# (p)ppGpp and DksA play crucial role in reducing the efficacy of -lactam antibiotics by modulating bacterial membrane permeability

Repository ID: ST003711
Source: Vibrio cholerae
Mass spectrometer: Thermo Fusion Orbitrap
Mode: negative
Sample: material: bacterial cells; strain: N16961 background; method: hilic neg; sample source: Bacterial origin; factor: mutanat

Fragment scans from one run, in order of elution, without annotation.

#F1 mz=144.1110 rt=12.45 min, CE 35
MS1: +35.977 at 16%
[61.988,100]  [108.040,50]  [52.568,43]  [68.655,42]

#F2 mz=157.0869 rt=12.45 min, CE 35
[59.014,100]

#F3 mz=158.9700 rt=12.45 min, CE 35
[59.014,100]  [61.018,5]  [60.017,2]  [119.992,2]  [67.038,2]

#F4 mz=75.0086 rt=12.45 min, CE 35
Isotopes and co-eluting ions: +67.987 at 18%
[75.008,100]  [65.422,53]  [72.823,50]  [51.454,47]  [56.803,43]

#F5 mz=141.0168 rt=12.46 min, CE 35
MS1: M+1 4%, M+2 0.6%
[59.014,100]

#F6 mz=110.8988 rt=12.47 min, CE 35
[56.499,100]  [60.272,98]  [64.817,96]  [89.367,96]  [76.448,94]  [68.142,94]  [106.052,93]  [57.169,87]

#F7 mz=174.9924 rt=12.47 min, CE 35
[59.014,100]  [69.063,19]  [135.012,18]  [73.056,17]  [68.948,17]

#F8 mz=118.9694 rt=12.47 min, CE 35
[59.014,100]

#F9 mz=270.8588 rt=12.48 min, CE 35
[60.005,100]  [178.792,98]  [133.081,96]  [52.066,86]

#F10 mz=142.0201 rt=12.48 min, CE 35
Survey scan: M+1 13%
[59.014,100]  [60.017,15]  [116.097,5]  [84.029,5]

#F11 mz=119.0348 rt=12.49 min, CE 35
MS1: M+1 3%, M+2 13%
[59.014,100]

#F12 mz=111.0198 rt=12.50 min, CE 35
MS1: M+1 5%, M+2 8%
[111.019,100]  [77.916,37]  [91.258,37]  [90.852,37]  [107.460,34]  [56.562,33]

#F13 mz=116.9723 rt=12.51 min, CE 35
[59.013,100]  [73.029,43]  [55.439,35]  [86.535,34]  [76.181,30]  [99.925,29]

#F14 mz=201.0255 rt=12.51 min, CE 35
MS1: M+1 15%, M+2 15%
[59.014,100]  [90.108,9]  [51.057,9]  [142.968,8]  [178.859,8]

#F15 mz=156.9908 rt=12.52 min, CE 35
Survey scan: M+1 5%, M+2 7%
[59.014,100]

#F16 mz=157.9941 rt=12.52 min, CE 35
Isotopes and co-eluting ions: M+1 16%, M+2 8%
[59.014,100]  [60.017,27]  [140.689,2]  [150.755,2]  [68.536,2]  [64.434,2]  [120.423,2]  [136.479,2]  [66.407,2]  [91.744,2]

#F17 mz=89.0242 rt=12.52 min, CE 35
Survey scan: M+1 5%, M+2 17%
[89.024,100]  [56.235,58]  [59.794,51]  [66.661,50]  [83.608,49]  [73.781,47]  [85.922,46]

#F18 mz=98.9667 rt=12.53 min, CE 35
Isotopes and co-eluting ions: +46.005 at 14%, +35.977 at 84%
[60.993,100]  [59.013,32]  [62.618,20]  [51.050,20]  [97.385,20]  [72.648,18]  [59.870,18]  [54.609,18]  [87.358,17]

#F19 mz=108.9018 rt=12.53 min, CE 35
[51.957,100]  [62.297,100]  [73.221,92]  [50.100,88]  [67.922,87]

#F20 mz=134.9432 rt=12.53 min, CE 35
[59.013,100]  [97.028,63]  [103.935,54]

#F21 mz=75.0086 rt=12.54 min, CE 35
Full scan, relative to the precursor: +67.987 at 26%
[75.008,100]  [58.164,71]  [57.780,66]  [61.173,63]  [55.282,56]

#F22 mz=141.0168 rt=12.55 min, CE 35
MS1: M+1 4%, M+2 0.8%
[59.014,100]  [78.919,1]

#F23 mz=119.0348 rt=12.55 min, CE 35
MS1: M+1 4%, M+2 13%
[59.014,100]

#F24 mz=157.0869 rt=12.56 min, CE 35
[59.014,100]

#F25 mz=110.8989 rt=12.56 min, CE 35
[90.730,100]  [57.195,99]  [91.123,96]  [80.233,82]  [74.028,77]

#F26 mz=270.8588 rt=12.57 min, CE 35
[149.976,100]  [59.013,96]  [108.059,90]  [149.989,89]  [65.917,85]  [52.018,80]  [64.971,80]  [59.000,79]  [134.015,78]

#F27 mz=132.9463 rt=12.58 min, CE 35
[59.014,100]  [59.995,16]  [71.013,16]  [54.128,15]  [65.648,15]  [113.535,14]

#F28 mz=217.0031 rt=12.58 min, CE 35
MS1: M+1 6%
[59.014,100]  [174.992,24]  [217.003,8]  [110.046,6]

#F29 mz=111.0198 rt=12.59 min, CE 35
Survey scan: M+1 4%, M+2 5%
[111.019,100]  [78.769,42]  [51.299,40]  [57.425,39]  [74.010,39]  [70.356,37]  [60.355,36]  [63.950,36]

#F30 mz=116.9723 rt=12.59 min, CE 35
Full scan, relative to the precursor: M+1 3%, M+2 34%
[59.013,100]  [73.029,46]  [75.190,36]  [59.623,31]  [72.602,30]  [54.107,28]  [81.037,28]  [57.340,28]

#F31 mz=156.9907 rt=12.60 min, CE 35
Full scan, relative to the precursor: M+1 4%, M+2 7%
[59.014,100]

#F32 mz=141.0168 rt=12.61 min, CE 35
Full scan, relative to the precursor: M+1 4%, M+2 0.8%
[59.014,100]  [78.918,1]

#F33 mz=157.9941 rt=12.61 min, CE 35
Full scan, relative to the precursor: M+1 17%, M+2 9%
[59.014,100]  [60.017,27]  [62.985,2]  [87.116,2]

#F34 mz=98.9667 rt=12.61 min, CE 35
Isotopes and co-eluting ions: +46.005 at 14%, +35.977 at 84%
[60.993,100]  [59.013,72]  [96.880,25]  [93.067,24]  [56.943,24]  [94.077,24]  [91.880,21]

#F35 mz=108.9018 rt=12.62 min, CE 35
[69.033,100]  [94.136,94]  [79.653,93]  [104.978,87]  [88.278,87]

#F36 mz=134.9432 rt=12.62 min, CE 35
[59.013,100]  [82.990,28]

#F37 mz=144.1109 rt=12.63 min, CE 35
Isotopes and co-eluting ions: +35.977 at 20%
[61.988,100]  [59.013,63]  [133.147,51]  [64.899,42]

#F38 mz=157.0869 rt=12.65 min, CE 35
[59.014,100]

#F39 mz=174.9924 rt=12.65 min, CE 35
[59.014,100]  [93.882,19]  [115.864,19]  [75.044,17]

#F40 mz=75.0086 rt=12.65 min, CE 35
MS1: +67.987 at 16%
[75.008,100]
